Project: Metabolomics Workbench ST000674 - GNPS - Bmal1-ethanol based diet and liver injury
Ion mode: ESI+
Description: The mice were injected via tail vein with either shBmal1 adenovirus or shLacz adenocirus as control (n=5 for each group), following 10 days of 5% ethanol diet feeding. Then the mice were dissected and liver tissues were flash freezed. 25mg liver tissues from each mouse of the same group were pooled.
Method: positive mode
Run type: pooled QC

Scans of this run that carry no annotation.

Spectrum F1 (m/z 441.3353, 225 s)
424.371 74
424.347 100
423.364 64
423.303 28
406.383 27
406.363 27
383.317 57
381.286 17
381.233 17
380.360 52
364.325 34
321.208 63
260.964 14
172.940 18
170.069 12
139.083 11
111.035 14
109.102 5
98.973 7
88.110 31

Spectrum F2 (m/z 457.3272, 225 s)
457.330 100
408.363 5
401.241 3
401.219 12
397.294 30
173.043 7
59.066 2

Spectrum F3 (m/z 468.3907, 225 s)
468.387 100
451.396 4
451.379 6
451.355 10
427.110 4
408.350 9
283.177 48
239.146 5
221.140 4
195.113 3
177.103 3
151.077 4
133.086 6
89.060 4

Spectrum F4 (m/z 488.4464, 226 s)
488.444 100
471.345 72
453.366 21
445.309 28
133.085 15
97.074 3
88.114 74
74.099 26

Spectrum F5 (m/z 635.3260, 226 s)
635.322 100
618.190 32
618.165 85
617.163 41
579.263 12
575.333 24
575.152 67
573.195 49
573.182 27
523.208 6
500.164 9
499.150 28
467.150 11
219.178 19

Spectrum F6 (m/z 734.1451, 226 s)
734.140 22
674.228 26
638.155 57
616.174 100
594.173 5
594.155 4
521.132 4

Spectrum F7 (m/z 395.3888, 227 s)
395.387 100
336.293 5
335.322 8
335.116 5
275.192 5
210.122 8
195.116 2
151.150 2
97.105 1
89.061 5
88.112 1
83.084 3
59.068 12

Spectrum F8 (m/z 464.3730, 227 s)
447.357 13
447.285 37
447.112 13
423.323 100
345.166 12
184.069 11
165.091 26
124.996 7
74.098 68

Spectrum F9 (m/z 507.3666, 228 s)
507.440 29
507.373 100
507.348 25
507.326 5
507.296 9
507.272 4
507.220 13

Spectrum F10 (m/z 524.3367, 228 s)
506.365 61
357.244 61
341.292 19
184.075 100
133.064 20
104.109 30
86.099 11

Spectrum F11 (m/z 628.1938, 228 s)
628.197 56
611.163 4
593.159 8
445.121 28
429.089 15
371.102 100
355.071 92
341.018 21
297.084 7
281.053 21
267.001 23
223.064 27
207.033 8

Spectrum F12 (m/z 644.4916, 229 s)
644.492 100
459.285 29
413.260 2
265.175 1
254.156 2
177.107 3
133.107 1
133.087 4
89.060 3

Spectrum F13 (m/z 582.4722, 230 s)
580.595 24
565.375 64
564.385 46
547.443 19
522.318 5
403.306 22
403.287 7
385.293 14
203.113 10
121.090 11
120.088 7
119.084 23
88.114 100

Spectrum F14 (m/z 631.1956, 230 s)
631.191 100
614.183 3
614.159 3
596.158 9
448.121 16
447.116 6
446.121 6
432.087 10
431.089 5
430.085 3
374.099 42
373.099 33
372.102 32
371.101 12
358.069 34
357.067 30
356.071 26
355.069 12
344.016 8
343.014 6
342.017 5
341.016 3
298.084 3
284.050 3
283.050 7
282.052 7
281.053 5
269.996 6
268.996 8
268.001 7
266.999 6
225.060 7
224.064 9
223.065 10
209.029 3
207.030 3

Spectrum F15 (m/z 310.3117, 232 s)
310.311 100
293.178 28
265.182 2
247.135 3
237.112 4
209.101 2
197.087 3
184.103 1
173.136 1
169.085 2
126.095 2
121.103 2
101.062 4
88.113 3

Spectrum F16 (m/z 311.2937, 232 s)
294.201 19
294.193 32
269.161 31
253.166 12
239.238 100
221.128 11
195.172 5
194.156 5
181.081 20
174.133 15
161.092 19
149.129 14
81.074 14
71.087 16
59.062 9
57.069 17

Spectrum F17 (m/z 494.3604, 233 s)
494.360 100
492.785 1
477.222 6
476.349 15
451.325 1
435.166 2
434.158 1
420.313 4
340.356 14
322.346 29

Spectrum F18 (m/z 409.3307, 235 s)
409.327 61
392.286 64
280.160 9
279.157 6
262.151 5
168.033 5
167.033 13
150.026 38
149.024 100
71.086 5

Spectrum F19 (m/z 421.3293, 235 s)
421.325 100
404.135 7
358.317 1
326.057 7
326.036 3
314.012 3
300.983 4
295.988 1
283.960 1
282.008 3
256.999 7
240.999 2
240.983 2
154.931 1

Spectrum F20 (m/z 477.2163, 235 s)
477.214 75
435.171 100
417.233 5
417.159 22
379.107 26
361.104 9
229.002 66
183.043 32
165.030 21
147.024 7
117.010 9

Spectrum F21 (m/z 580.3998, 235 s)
563.377 100
535.352 4
484.119 18
443.278 11
439.343 5
429.293 5
425.109 5
422.101 8
399.154 5
399.144 6
325.127 20
293.206 5
119.087 33

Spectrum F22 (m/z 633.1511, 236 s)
616.177 100
615.157 14
573.156 11
571.177 50
560.160 7
557.163 11
556.158 4
555.136 9
499.146 7
498.155 19
498.137 10
497.159 7

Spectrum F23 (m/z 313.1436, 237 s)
296.190 9
205.084 48
170.051 7
149.023 100
91.057 85
65.042 6

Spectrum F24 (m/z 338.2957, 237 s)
321.266 100
308.299 84
294.275 31
289.250 30
280.289 20
279.102 40
278.279 95
264.267 29
256.256 10
247.239 38
236.174 37
218.025 9
217.951 35
171.138 16
136.087 35
121.099 26
120.088 20
88.116 17
84.088 5
81.072 38
80.061 24
69.071 10
57.069 5

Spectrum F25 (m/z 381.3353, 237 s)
381.333 100
364.329 3
349.320 1
321.213 9
280.145 4
260.962 2
260.947 1
214.994 4
196.126 2

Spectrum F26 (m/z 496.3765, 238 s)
496.377 100
494.786 2
479.411 1
478.370 12
478.344 1
478.328 2
461.419 1
461.388 1
453.337 11
435.319 3
414.272 4
413.277 1
391.319 1
355.356 3
184.071 8
155.010 1
125.062 1
104.105 2
85.105 1
75.046 1
74.099 1
62.065 2

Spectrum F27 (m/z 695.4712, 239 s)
695.480 100
678.454 27
635.178 11
622.385 8
580.536 13
460.289 3
242.114 8
219.176 69

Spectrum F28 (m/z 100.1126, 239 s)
100.115 100
83.089 72
58.066 4
55.058 98

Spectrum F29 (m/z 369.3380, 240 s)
369.341 100
351.254 10
310.292 22
308.993 10
239.122 4
222.132 4
151.107 5
88.119 4
85.066 6
84.086 5
59.066 2
59.062 7
55.066 4

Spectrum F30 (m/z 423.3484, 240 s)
363.317 100
363.245 75
363.081 22
328.041 32
125.091 7
121.103 13

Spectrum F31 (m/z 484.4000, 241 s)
467.421 56
449.401 41
449.388 14
449.308 14
443.349 82
439.115 54
425.109 100
425.092 27
424.295 53
410.080 52
407.354 78
389.351 19
159.121 8
145.099 16
95.052 57
88.115 24

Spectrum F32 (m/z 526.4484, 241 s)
509.419 7
509.369 10
509.353 14
385.274 9
341.187 22
341.165 22
295.174 10
235.114 5
184.069 10
133.086 15
103.038 5
88.114 100

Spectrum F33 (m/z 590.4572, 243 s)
590.451 20
545.396 37
527.387 46
471.112 5
415.335 100
338.306 14
149.072 7

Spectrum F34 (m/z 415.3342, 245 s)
415.329 100
397.364 23
397.351 10
338.313 21
338.299 9
303.136 9
295.194 6
267.272 14
249.263 5
159.082 8
149.078 6
120.049 7
119.088 20
109.101 20
102.044 5
88.115 26
72.050 4
59.063 4

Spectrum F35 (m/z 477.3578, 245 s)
460.281 75
435.181 29
435.158 100
417.337 9
417.168 19
400.149 19
354.848 35
335.180 17
255.124 30
228.996 67
147.083 22
117.012 5
59.061 11

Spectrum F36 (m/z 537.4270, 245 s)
537.425 100
479.371 2
477.196 1
59.064 19

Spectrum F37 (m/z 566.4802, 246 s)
566.476 100
548.374 4
479.372 7
369.353 74
88.114 30

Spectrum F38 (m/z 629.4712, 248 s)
629.464 100
612.433 7
571.401 27
553.405 9
509.245 4
454.352 2
441.354 16
372.106 2
371.103 1
364.317 3
356.072 3
59.064 5

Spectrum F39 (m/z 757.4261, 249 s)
757.428 100
739.491 2
721.513 1
721.486 2
697.447 1
697.406 1
697.327 3
695.361 1
661.156 1
661.134 4
617.196 1
617.170 1
616.502 3
616.172 15
609.168 1
598.498 1
546.460 1
413.267 3
367.209 1
367.095 1
219.174 1
184.073 6
59.064 2

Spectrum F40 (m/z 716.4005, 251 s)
716.410 97
699.407 27
699.375 100
698.229 8
656.179 9
656.140 8
656.126 12
617.209 13
617.181 67
616.199 15
616.184 11
615.176 18
614.181 5
601.504 5
592.165 7
579.053 7
575.505 16
575.478 5
565.306 72
563.285 12
563.271 16
497.192 11
431.234 8
417.227 4
411.200 4
271.127 9
119.083 15
